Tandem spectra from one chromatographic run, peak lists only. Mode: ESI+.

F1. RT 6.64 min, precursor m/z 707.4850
Dominant: [707.4898]
Major: [101.1004,153.0532,226.9548,259.8983,277.2119,327.1526,429.8380,538.4014,638.2988,705.4937]
Minor: [305.1340,315.0522,371.1673,393.1912,396.1884,396.8264,402.7039,456.3375,508.8639,539.3890,574.9811,578.1448,580.0894,617.9035,661.4696,665.4221,700.1067]

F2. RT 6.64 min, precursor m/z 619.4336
Dominant: [619.4402]
Minor: [144.9253,159.1779,168.9250,188.9432,204.9643,207.0124,216.9833,218.9973,225.1922,240.9582,245.0086,259.0327,309.3307,329.1175,335.0911,338.1231,343.2870,385.1776,409.1477,410.1553,537.3915,552.1146,568.1294,577.3436,578.3267,580.3346,607.6069]

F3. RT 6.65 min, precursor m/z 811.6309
Dominant: [297.2408,537.3989,538.4010]
Major: [140.1423,145.0664,158.9720,160.9708,177.1081,182.8970,253.9804,274.8575,280.1923,294.9367,301.1386,365.3048,375.2198,420.1631,537.4771,538.4557,737.4927,765.5136,809.5580,809.5901]
Minor: [186.8888,400.2116,540.4250,809.5151,809.5808]

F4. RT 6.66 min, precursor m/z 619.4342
Dominant: [619.4414]
Minor: [240.9602,331.1170,576.9869]
Trace: [109.9721,168.9378,176.1108,216.9861,222.9518,224.9413,230.9963,234.9943,235.1713,242.9608,275.0917,283.8654,327.1559,329.0992,362.0026,396.1208,437.2366,447.3177,492.0077,505.3855,523.1406,530.9125,537.4002,578.6279]

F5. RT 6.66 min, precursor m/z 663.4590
Dominant: [663.4677]
Minor: [222.9517,226.9547,237.9569,242.9597,292.1268,318.1010,336.0899,361.8133,372.8100,395.4595,397.1355,406.1498,450.2523,506.7332,537.3990,541.9108,568.1717,597.4498,632.7241,647.4320,647.7916,654.3630,654.9079,658.3198]
Trace: [180.8195,395.1786,482.2952]

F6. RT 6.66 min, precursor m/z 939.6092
Dominant: [425.2134,537.3948]
Major: [365.2001,426.2145,538.3966]
Minor: [123.9461,158.9619,200.1741,216.9744,227.2306,275.7391,281.1389,295.0699,322.7323,359.1606,362.7148,366.1997,377.3395,398.7514,422.3565,426.2758,484.8775,510.1349,539.4001,540.3876,569.0924,572.3351,819.9731]

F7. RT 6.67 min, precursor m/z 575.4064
Dominant: [112.0818,161.1399,168.9378,220.9384,325.0032,341.9642,411.0459,449.0410,565.9584]
Major: [107.9652,143.0147,186.9458,216.9832,224.9442,240.9621,266.8847,271.1512,272.1123,279.1137,290.9442,318.8326,383.8114,386.2601,434.7123,519.2965,554.3097,566.4177,573.4307]

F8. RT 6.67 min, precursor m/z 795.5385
Dominant: [795.5378]
Major: [207.1383,285.0504,290.9815,310.9849,366.8621,385.1787,390.2838,404.8633,450.2861,456.8603,457.0815,482.1510,483.8394,487.9633,506.9617,534.3621,537.4022,538.3976,539.4118,540.1517,546.3538,549.1393,555.7867,629.2395,645.4332,660.3742,793.5292]

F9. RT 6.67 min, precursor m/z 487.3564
Dominant: [193.0109,487.3579]
Major: [303.6927,319.0174,328.8357,337.8655,365.1372,366.1458,383.1645,419.1721]
Minor: [128.1614,238.8604]

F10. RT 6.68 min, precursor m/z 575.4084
Dominant: [575.4139]
Minor: [168.9390,529.9587]
Trace: [119.0670,186.9457,199.1391,222.9575,232.0955,240.9603,242.9551,262.9874,286.8103,324.0600,349.1935,376.8132,393.2135,394.2096,399.3555,409.1527,410.1423,420.2360,429.0291,449.0872,519.3733,528.0361,530.0825,564.7418,573.5909]

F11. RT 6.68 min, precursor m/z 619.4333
Dominant: [619.4389]
Minor: [107.9692,146.9303,162.9183,162.9742,165.0080,170.9797,186.9484,202.9771,219.0166,221.0832,222.9486,233.0152,240.9568,243.9502,275.1542,385.1651,404.1305,412.1035,472.4976,537.3883,538.3855,562.6863,576.9053,577.3409,579.3300,603.3405,609.7272]

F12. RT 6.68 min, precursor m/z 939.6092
Dominant: [425.2148,537.3998]
Major: [152.9791,264.9210,313.9505,321.1359,337.3094,384.2246,426.2174,426.2559,430.9357,463.8204,538.4018]
Minor: [158.9668,250.0937,288.8464,309.1203,316.0063,327.1270,357.1452,395.1902,420.3619,423.3180,426.1235,426.3742,530.0412,538.7830,539.4048]

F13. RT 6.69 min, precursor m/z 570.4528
Dominant: [97.1002,133.0893,168.0412,177.1131,242.8448,311.2902,337.6970,341.1916,368.7474,387.2384,410.2310]
Major: [139.9419,226.1098,429.2723,494.8102,510.2290,568.3611,568.8405]

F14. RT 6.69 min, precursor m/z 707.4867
Dominant: [707.4907]
Minor: [133.9817,146.9254,148.0373,184.8859,226.9545,237.9046,240.9596,343.0396,371.1591,386.1777,426.2057,441.2137,450.9195,481.8142,500.7694,537.3968,537.4041,557.7024,579.3362,603.7855,642.2008,657.3444,661.4482,699.3108,704.3091,705.4294,705.4717]

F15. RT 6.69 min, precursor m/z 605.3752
Dominant: [537.3861]
Major: [156.9457,173.9830,195.0429,218.9959,228.0563,260.1290,291.1002,297.9966,301.0691,317.1218,333.1153,348.2755,393.0368,475.1924,507.0689,513.2139,538.3945,539.4069,540.2947,540.4150,548.3231,565.1439,603.3600,603.4676]
Minor: [162.9030,305.9860,313.7672]

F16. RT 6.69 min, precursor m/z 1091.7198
Dominant: [240.9612,577.3313]
Major: [226.9557,241.9617,242.9534,311.1321,373.1480,395.1902,409.1450,410.1544,411.1358,507.9208,511.1060,522.8671,578.3412,579.3282,580.3461,661.2077,1035.1108]
Minor: [155.0688,243.9626,406.7715,480.0989,485.8813,506.8269,537.4033,558.6805,581.2876]

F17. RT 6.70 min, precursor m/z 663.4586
Dominant: [663.4676]
Major: [172.9319,180.9827,203.0452,203.9281,219.0990,225.7508,256.8556,256.9002,265.0765,282.1242,290.0620,300.1478,322.8680,389.1795,435.4800,438.2797,470.8033,478.0732,495.0582,497.2792,531.3846,543.3895,568.3231,601.6160,607.4099,651.3267,661.4739]

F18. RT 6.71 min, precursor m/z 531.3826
Dominant: [531.3865]
Minor: [134.0371,143.0131,144.0243,144.9684,159.0071,242.8481,289.0057,292.2732,347.1735,403.1913,488.8476,503.1823,524.3934]
Trace: [115.0192,145.9093,157.1354,157.9798,202.9008,268.1772,279.1604,349.1715,457.3328,471.9142,499.8350,501.6878,507.6074,529.4188]

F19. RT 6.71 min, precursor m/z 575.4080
Dominant: [186.8860,188.9623,219.0286,224.9443,237.9754,240.9624,242.9601,245.0958,298.2890,407.0296,409.1463,411.1671,416.8203,433.4767,448.8894,486.7157,515.3810,564.2365,565.8876]
Major: [260.8649,409.9211,424.8882,465.9279,492.2109,501.5853,539.3427,569.1069,573.3690]

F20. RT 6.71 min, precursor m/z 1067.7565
Dominant: [553.3689]
Major: [537.3883,554.3754,555.3645]
Minor: [117.9059,135.0020,216.9188,226.9518,294.0623,312.9783,313.1984,314.1818,341.2103,345.8065,347.0771,347.9936,398.8629,494.7399,499.1234,539.4120,540.3878,551.4044,552.4232,555.2756,555.4398,561.2054,801.4375,972.2059]

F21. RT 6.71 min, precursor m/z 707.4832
Dominant: [155.9625,195.1043,235.0585,236.9143,252.8841,282.2215,382.8491,393.2385,398.0166,419.1600,426.2185,426.9420,459.8176,539.3889,543.7148,544.7921,561.3846,569.0452,576.8150,593.1525,601.1676,658.5345,671.3959,704.5687]
Major: [268.9698,515.1325,537.4001,598.6960]

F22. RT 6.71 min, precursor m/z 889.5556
Dominant: [537.3950]
Major: [159.9723,174.9322,199.1168,309.2011,371.1674,372.1725,375.2274,376.3243,377.1382,534.0127,538.4028,540.1611,776.5780,812.1842,887.4989]
Minor: [132.9839,180.1217,375.2673,376.2502,376.9063,377.1768,391.1692,539.4049,542.4949,558.7845,561.3751,591.3701]

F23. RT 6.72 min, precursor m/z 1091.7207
Dominant: [577.3352]
Major: [240.9581,409.1499,411.1370,578.3349,579.3289,581.3376]
Minor: [168.9456,241.9681,242.9691,244.9743,256.0590,258.8437,299.7000,310.3221,321.8571,336.3382,371.1327,410.1508,411.1622,412.1565,435.0528,506.8633,537.3828,555.3085,577.1066,580.3412,675.0520]

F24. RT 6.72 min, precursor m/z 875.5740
Dominant: [537.3940,538.3953]
Major: [99.9390,351.2871,361.1744,362.1861,365.1526,366.1345,537.4478,539.3976]
Minor: [226.9516,294.1749,296.8847,357.1606,363.2648,365.1792,367.1787,369.8914,371.1519,387.2035,393.8426,400.4783,414.4750,418.1338,535.8171,542.9957,592.0672,873.5260]

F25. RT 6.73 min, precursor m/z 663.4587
Dominant: [663.4632]
Minor: [152.0772,226.9548,232.0988,264.2867,271.1120,280.7455,310.8306,311.2975,327.0841,361.1777,385.0558,405.1398,412.3101,421.1182,463.2939,469.3409,495.2624,497.6837,529.4600,537.3943,599.2708,614.4196,621.3466,626.6513,628.9053,660.8902,661.0447]

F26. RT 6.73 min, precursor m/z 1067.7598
Dominant: [553.3676,554.3784]
Major: [107.9673,135.0043,210.1252,216.9252,240.9135,243.9380,313.1861,321.8606,330.3461,348.2832,360.8638,429.3387,498.9944,538.3924,551.4193,555.3682,558.5023,592.3675,635.2450]
Minor: [265.9654,360.6559,369.9527,458.2228,539.4028,553.1157,1032.8976]

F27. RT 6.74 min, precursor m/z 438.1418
Dominant: [246.0933,273.1042,301.1003]
Major: [121.9951,153.9335,156.0868,158.9620,191.0831,209.8484,217.0918,218.0935,224.9921,230.0959,245.1091,245.1363,247.1158,256.1025,272.0862,272.1092,274.1085,276.1161,292.1252,302.0925,314.0990,319.1062,320.1134,337.1563,392.3194]

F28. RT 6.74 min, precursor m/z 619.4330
Dominant: [619.4376]
Major: [240.9570,537.3972]
Minor: [111.0434,162.9819,164.9366,168.9383,169.0388,187.9514,234.9883,242.9623,248.8742,279.1937,287.0668,320.0564,335.0909,359.1795,400.8528,403.1753,409.1391,411.1501,411.2640,418.1501,508.1053,538.4032,579.3351,586.8148,617.3790]

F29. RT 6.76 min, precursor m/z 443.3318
Dominant: [443.3353]
Minor: [213.9653,216.9920,234.9913,247.1159,261.0642,261.1286,272.7826,300.1239,311.2978,316.3357,323.1008,338.3011,341.2250,347.9341,348.1978,370.1249,373.2176,375.2307,383.1568,385.1775,386.1898,389.3212,403.1912,410.8766,422.7043,440.6959,441.3563]

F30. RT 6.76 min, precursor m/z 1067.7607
Dominant: [553.3698]
Major: [105.9460,207.1727,265.1772,277.9247,313.1888,330.9360,346.9028,371.1671,379.7051,385.1306,420.9915,421.1427,443.7009,537.4013,538.4077,540.4167,546.6099,551.4023,552.3645,553.2924,554.0147,554.3751,555.3721,556.3427,556.3978,558.3658,577.1114]

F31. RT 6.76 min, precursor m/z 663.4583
Dominant: [162.9362,173.1363,184.8861,200.0334,207.8809,256.1768,272.9470,312.1760,354.1353,371.1633,377.2077,406.1499,416.8284,430.2423,439.2056,451.1778,459.3439,479.2145,507.1456,507.3607,534.3116,537.4031,598.0388,620.4191]
Major: [311.2869,569.4107]
Minor: [573.0235]

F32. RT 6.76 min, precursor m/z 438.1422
Dominant: [183.8537,257.1087,273.1069,275.1227,301.1074]
Major: [98.1287,109.9388,117.0581,136.9539,175.0006,217.0888,218.0870,226.7929,228.0805,230.0988,245.1138,256.1017,258.0789,258.1269,272.0894,278.1437,302.1167,319.1028,323.8848,420.1421]
Minor: [231.8100,276.1227,278.8279]

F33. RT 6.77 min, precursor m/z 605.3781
Dominant: [537.3984]
Major: [144.9324,180.8544,193.1852,252.0776,260.0394,283.2488,302.8990,330.1255,337.1307,343.1431,366.1120,376.1686,439.1055,484.4044,484.8513,538.4026,539.4258,566.1337,570.3705,603.4110,603.4681]
Minor: [456.7668,537.8646,540.3600]

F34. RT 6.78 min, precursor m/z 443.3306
Dominant: [443.3354]
Minor: [109.9993,110.9784,209.9465,216.9830,224.9713,229.0886,241.0959,245.2703,314.0885,329.0994,333.9554,346.3138,365.8490,369.1263,403.1754,423.2612,440.9342]
Trace: [258.0502,296.7716,364.2936]

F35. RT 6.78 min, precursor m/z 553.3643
Dominant: [115.9625,185.0486,233.0823,237.0400,298.3475,322.2750,361.2270,385.1854,440.9677,496.2463,550.6329]
Major: [254.9043,313.1721,322.1286,546.6240,551.3339,551.6237]
Minor: [219.9840]

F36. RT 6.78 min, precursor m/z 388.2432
Dominant: [242.0860,243.0904,261.0805]
Major: [118.8761,121.1042,143.0624,160.8824,176.1003,194.1159,197.0692,205.9514,231.0842,233.1096,258.0758,259.0787,264.0797,268.0791,273.0424,274.0589,276.0745,276.1214,278.0712,280.0724,287.0871,292.0615,294.0931,328.2214,385.2906]

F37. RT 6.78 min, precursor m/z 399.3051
Dominant: [399.3109]
Minor: [176.1505,209.7936,218.9285,242.0920,257.1079,281.1793,283.2608,285.7970,291.3349,292.0539,296.2953,301.1455,330.0533,352.3960,363.9290,374.9307,379.3911,383.2738]
Trace: [176.9810,397.2587]

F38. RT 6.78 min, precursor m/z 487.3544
Dominant: [487.3599]
Major: [284.8221,309.1312,401.1717,409.3612,411.2641,417.2919,437.8220,470.8859]
Minor: [228.1107,340.9016]

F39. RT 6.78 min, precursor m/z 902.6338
Dominant: [388.2479]
Major: [194.1214,385.1783,387.1503,387.6543,389.2464,391.3079,537.3922,538.3997]
Minor: [107.1355,123.0791,175.2114,176.1037,189.0225,218.0959,278.1472,308.0544,328.2262,333.0503,364.3278,369.4017,386.1734,386.1990,387.8501,388.1509,389.3017,390.2290,539.3810]

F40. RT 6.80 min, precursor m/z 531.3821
Dominant: [531.3888]
Minor: [105.0017,116.0311,143.0195,161.0238,169.1035,322.9864,403.0834,407.2097]
Trace: [115.0278,136.9166,142.9458,144.9660,233.1582,253.0076,268.8033,325.9800,349.1418,349.9418,387.1644,425.1345,430.2796,479.4325,485.0531,487.3219,488.3770,493.9567,494.2531]

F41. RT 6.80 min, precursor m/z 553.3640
Dominant: [118.9043,175.9577,193.9523,287.9984,309.1522,331.1461,385.1903,387.9794,486.1232,550.6086,550.6353,551.3806,551.4600]
Major: [218.0018,325.2007,339.9505,342.8630,387.1918,405.2801,550.6219,551.6470]
Minor: [416.9667]

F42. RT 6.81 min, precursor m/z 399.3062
Dominant: [399.3105]
Major: [122.0588,242.0839,267.0656,277.0661]
Minor: [107.9652,179.1481,184.8672,193.0442,214.0673,218.8048,226.9878,227.9393,230.1382,231.0660,234.7290,241.0804,242.8947,260.0684,283.1987,283.2623,295.0700,311.2835,313.0558,331.8491,334.1190,339.0704,397.3975]

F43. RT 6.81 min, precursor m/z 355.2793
Dominant: [355.2820]
Major: [114.0798,173.0761,216.9857,243.8044,287.0096,353.3568]

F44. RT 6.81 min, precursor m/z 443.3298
Dominant: [315.1024,443.3319]
Major: [100.0764,125.0520,153.0187,184.8888,196.0928,262.0782,294.0794,296.1925,321.2040,323.1009,324.1028,325.1146,332.1057,335.9770,346.1087,355.1362,356.1195,363.8607,365.1419,367.1139,379.1260,379.6586,386.1430,419.2090]

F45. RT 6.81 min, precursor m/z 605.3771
Dominant: [537.4005]
Major: [95.0888,199.0045,299.0905,310.3186,333.7880,359.2513,371.1787,450.0710,471.8192,504.4600,538.4019,539.4121,603.4415]
Minor: [152.9301,191.0996,308.2709,414.8601,450.2398,454.3117,477.3343,478.3480,541.0312,603.3461,603.7764]

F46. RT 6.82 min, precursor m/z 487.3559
Dominant: [487.3630]
Minor: [144.0115,193.0913,296.8918,341.8947,351.8658,412.3062,437.2227,463.2599,478.8489]
Trace: [150.9993,165.0876,205.0356,205.1325,275.2042,276.9933,311.6911,338.7627,347.4148,364.1874,368.0299,378.9030,383.0324,442.0552,483.7961,485.0862,485.1848,485.3251]

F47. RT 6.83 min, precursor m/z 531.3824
Dominant: [531.3888]
Major: [115.0247,143.0201]
Minor: [190.9346,199.1596,234.9915,246.1190,281.0292,284.2649,364.8562,385.1725,450.1894,463.2941,473.1346,477.1606,482.3943,483.3891,488.3464,494.9306,529.4100]
Trace: [178.0284,346.3954,446.3968,496.1933]

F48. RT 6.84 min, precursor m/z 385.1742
Dominant: [242.0903,309.1138]
Major: [143.0863,149.0952,174.2013,196.9519,208.9125,234.9915,243.0934,257.0952,259.0766,267.0800,269.0809,269.9795,275.0702,276.0843,283.0648,293.0667,296.3281,323.6844,327.1959,366.1994]
Minor: [156.9509,243.9071,274.0564,292.6955,323.9925]

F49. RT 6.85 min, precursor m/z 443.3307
Dominant: [443.3331]
Major: [315.1038]
Minor: [177.0550,185.0592,193.0579,234.9973,238.7773,260.0907,261.0744,270.2867,276.1060,281.0823,310.0830,314.0974,316.0949,317.1219,323.0971,324.1009,325.2938,332.0919,336.1117,357.1604,365.1296,379.1379,385.1695,385.6931,388.1125,393.1475]

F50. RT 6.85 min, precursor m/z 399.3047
Dominant: [399.3031]
Major: [123.0768,265.2290,283.2655,292.9574,387.2934]
Minor: [96.0597]

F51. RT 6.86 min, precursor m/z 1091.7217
Dominant: [577.3403,578.3358,579.3376]
Major: [226.9547,240.9595,409.1477,580.3528]
Minor: [143.9612,170.9382,236.8131,242.9502,242.9696,324.1677,364.8368,385.2047,409.1073,410.4741,411.1394,426.9417,434.3388,452.3875,455.8696,502.9499,512.1101,538.3862,541.1141,667.7545,789.4696]

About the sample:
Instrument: maXis
Study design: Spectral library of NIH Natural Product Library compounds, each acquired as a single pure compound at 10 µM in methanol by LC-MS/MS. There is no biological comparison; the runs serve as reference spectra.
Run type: standard
Material: natural product library compound MLS001160036
Method: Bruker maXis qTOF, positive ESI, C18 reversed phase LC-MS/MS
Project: NIH Natural Products Library
Accession: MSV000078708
